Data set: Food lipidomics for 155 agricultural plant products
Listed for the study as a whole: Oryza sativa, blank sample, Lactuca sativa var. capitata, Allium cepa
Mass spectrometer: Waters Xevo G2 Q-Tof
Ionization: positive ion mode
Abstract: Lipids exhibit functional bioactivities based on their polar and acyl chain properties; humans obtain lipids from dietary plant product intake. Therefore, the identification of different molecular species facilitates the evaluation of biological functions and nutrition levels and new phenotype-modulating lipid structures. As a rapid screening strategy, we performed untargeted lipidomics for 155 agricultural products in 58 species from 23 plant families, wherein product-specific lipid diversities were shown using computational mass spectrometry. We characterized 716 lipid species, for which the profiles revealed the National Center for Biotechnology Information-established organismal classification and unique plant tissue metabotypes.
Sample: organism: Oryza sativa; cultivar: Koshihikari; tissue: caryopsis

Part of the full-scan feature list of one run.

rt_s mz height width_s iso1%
516 834.7549 6.0e3 12 58
516 912.7990 5.5e3 12 -
516 987.6563 4.5e3 6 -
516 1015.8703 4.4e3 8 -
516 968.8244 3.8e3 12 -
516 1028.8876 3.5e3 8 66
516 898.5132 3.2e3 12 -
518 860.7692 2.1e4 10 57
518 903.7488 1.1e4 8 -
518 796.7357 5.8e3 8 56
520 822.7540 1.1e5 10 57
520 391.2819 6.2e3 12 -
522 886.7861 2.5e4 8 68
522 924.8032 1.8e4 8 64
522 863.7772 6.5e3 12 72
524 869.6976 4.9e3 6 -
526 848.7693 1.8e6 8 55
526 889.7958 5.2e4 8 68
526 850.0945 5.4e3 6 -
526 964.8554 5.2e3 8 -
526 862.7849 4.9e3 13 -
526 979.8710 2.0e3 12 -
528 945.8361 2.7e3 29 -
530 874.7848 3.8e6 9 62
530 915.8123 7.2e4 9 70
530 991.8689 3.2e3 9 -
530 965.6572 3.1e3 9 -
530 879.7279 2.5e3 7 -
533 601.5205 2.5e3 12 -
535 900.8012 3.6e6 10 63
535 901.6938 4.7e4 8 49
535 901.9490 2.4e4 8 -
535 901.1316 2.1e4 8 -
537 941.8284 7.3e4 10 71
537 1016.8852 6.6e3 12 -
537 900.5310 6.3e3 10 104
537 991.6719 4.4e3 10 -
537 901.3732 4.3e3 8 -
537 989.6749 3.9e3 8 -
537 1031.8977 3.6e3 8 -
538 970.8412 3.9e3 10 67
538 956.8585 2.3e3 12 -
538 419.3209 2.1e3 8 -
540 926.8167 1.4e5 10 64
540 862.7853 2.1e4 10 56
540 905.7562 9.4e3 12 77
540 914.8201 5.7e3 24 -
540 921.7247 4.8e3 10 54
540 947.8553 2.6e3 12 -
543 678.6169 2.4e3 8 41
545 824.7693 4.4e4 8 62
545 888.7984 3.7e4 10 65
547 871.7131 4.1e3 8 -
547 967.8708 2.3e3 12 -
549 850.7846 1.3e6 8 55
549 891.8132 3.7e4 10 67
549 851.0977 3.7e3 8 64
551 876.5527 8.3e3 11 -
551 947.8443 4.1e3 13 29
551 1006.8979 3.7e3 13 73
551 577.5176 3.2e3 10 -
551 882.7529 2.7e3 9 -
553 876.8006 2.9e6 9 58
553 917.8277 6.0e4 9 61
553 877.9462 1.0e4 9 -
553 992.8858 5.2e3 11 -
553 881.7619 4.5e3 13 -
553 877.4354 3.3e3 13 -
553 877.0210 3.1e3 9 -
555 603.5368 3.3e3 9 -
557 902.8162 3.0e6 9 61
557 943.8430 5.9e4 11 67
557 903.7100 4.1e4 15 -
557 905.1746 1.7e4 6 -
557 903.1472 1.6e4 9 -
557 1018.9002 6.5e3 15 52
557 1032.9094 3.0e3 14 67
559 973.8583 4.3e3 13 -
559 972.8587 4.2e3 15 -
559 958.8604 1.9e3 16 -
561 923.7525 3.1e3 10 87
563 930.8387 6.3e4 13 -
563 864.8032 1.2e4 12 65
563 907.7768 9.4e3 12 55
567 942.8446 2.4e3 9 -
567 392.2875 2.0e3 24 -
569 928.8322 2.7e5 13 63
569 890.8165 2.8e4 9 56
569 931.8441 1.7e4 15 -
569 954.8501 1.4e4 8 59
569 969.8576 1.4e4 9 71
569 933.7883 1.2e4 9 58
569 949.7588 4.6e3 9 63
571 680.6338 2.2e4 9 47
571 383.3675 4.0e3 10 -
574 916.8308 1.1e4 12 73
574 692.6314 1.0e4 8 50
574 706.6483 9.3e3 12 66
576 852.7996 2.1e4 6 56
576 893.8416 2.6e3 18 55
577 883.7713 9.8e3 7 -
577 893.8290 3.0e3 8 48
579 878.8158 4.5e5 8 59
579 919.8437 2.0e4 10 69
579 720.6651 3.5e3 10 -
579 948.8628 3.0e3 10 75
579 995.8932 2.0e3 11 -
583 904.8310 7.6e5 10 61
583 694.6492 4.1e4 10 50
583 945.8585 2.6e4 12 66
583 909.7895 9.1e3 12 62
583 905.7216 7.4e3 10 39
583 397.3836 6.9e3 10 -
583 925.7586 4.0e3 12 -
583 918.8403 3.7e3 21 -
583 942.8482 3.0e3 8 75
583 975.8770 2.9e3 15 57
583 974.8755 2.8e3 15 -
585 1020.9154 2.8e3 10 51
589 930.8466 3.2e5 13 65
591 971.8739 1.3e4 12 87
591 935.8019 1.0e4 11 68
591 944.8570 2.7e3 11 -
591 1001.8921 1.9e3 10 48
593 952.7803 2.8e3 12 34
595 892.8244 5.7e3 9 68
596 892.8331 3.5e3 9 -
597 977.8010 2.5e3 12 -
598 982.8790 4.7e3 7 76
598 997.8890 4.0e3 7 85
599 956.8628 6.4e4 7 66
599 961.8180 4.9e3 10 73
600 984.8928 3.1e3 6 30
600 683.6483 2.0e3 8 28
601 682.6502 3.6e3 6 53
601 383.3668 2.5e3 6 -
602 228.1973 1.9e3 59 -
602 918.8464 8.1e3 7 69
605 880.8295 9.1e3 6 63
605 944.8639 6.8e3 7 66
608 911.8042 8.5e3 7 59
608 927.7785 3.3e3 7 -
608 920.8616 2.3e3 11 87
609 906.8463 2.1e5 6 65
609 947.8722 1.1e4 8 70
609 982.8769 6.2e3 7 71
609 976.8902 2.0e3 12 -
612 932.8617 2.8e5 9 65
612 973.8877 1.1e4 10 74
612 696.6638 8.2e3 11 58
612 971.8788 3.9e3 9 60
614 937.8147 9.3e3 8 61
614 970.8807 7.7e3 7 51
614 397.3811 5.3e3 9 35
614 946.8761 2.7e3 15 -
617 953.7907 3.7e3 12 83
619 1179.0238 1.9e3 7 116
620 963.8338 7.5e3 7 56
621 958.8774 8.9e4 8 67
621 999.9043 5.5e3 7 80
622 979.8097 2.6e3 7 89
624 419.3155 4.5e3 55 -
624 920.8645 4.5e3 7 83
629 989.8502 6.7e3 7 67
629 998.9075 2.0e3 7 -
629 279.1611 1.9e3 45 -
630 984.8924 8.1e4 7 70
630 1005.8263 3.1e3 6 67
630 1025.9193 5.9e3 7 85
633 946.8766 9.9e3 7 60
635 908.8598 3.7e3 9 65
635 1155.0276 2.6e3 4 -
636 972.8924 1.2e4 6 76
637 977.8717 1.9e3 4 -
638 975.8983 3.8e3 4 -
638 1156.0252 2.4e3 7 -
638 939.8341 5.2e3 6 48
638 1181.0394 2.3e3 8 78
639 934.8787 5.9e4 8 60
639 976.9155 3.5e3 5 32
644 998.9109 5.1e3 7 72
646 965.8495 6.3e3 9 80
646 1001.9226 6.1e3 13 79
646 981.8227 2.6e3 9 80
647 960.8947 9.5e4 11 68
651 986.9099 1.2e5 7 69
651 1027.9360 8.5e3 6 61
651 1000.9254 1.9e3 8 -
652 991.8658 7.8e3 7 56
652 1007.8386 3.3e3 8 54
652 1014.9270 2.1e3 7 -
655 392.2875 2.4e3 71 17
656 948.8958 7.4e3 7 54
658 974.9109 1.0e4 11 -
658 976.9193 3.2e3 7 -
660 1012.9282 2.0e4 7 67
660 975.9154 6.4e3 12 -
661 251.1840 1.9e3 25 -
662 392.2919 2.2e3 3 -
663 149.0235 2.0e3 56 -
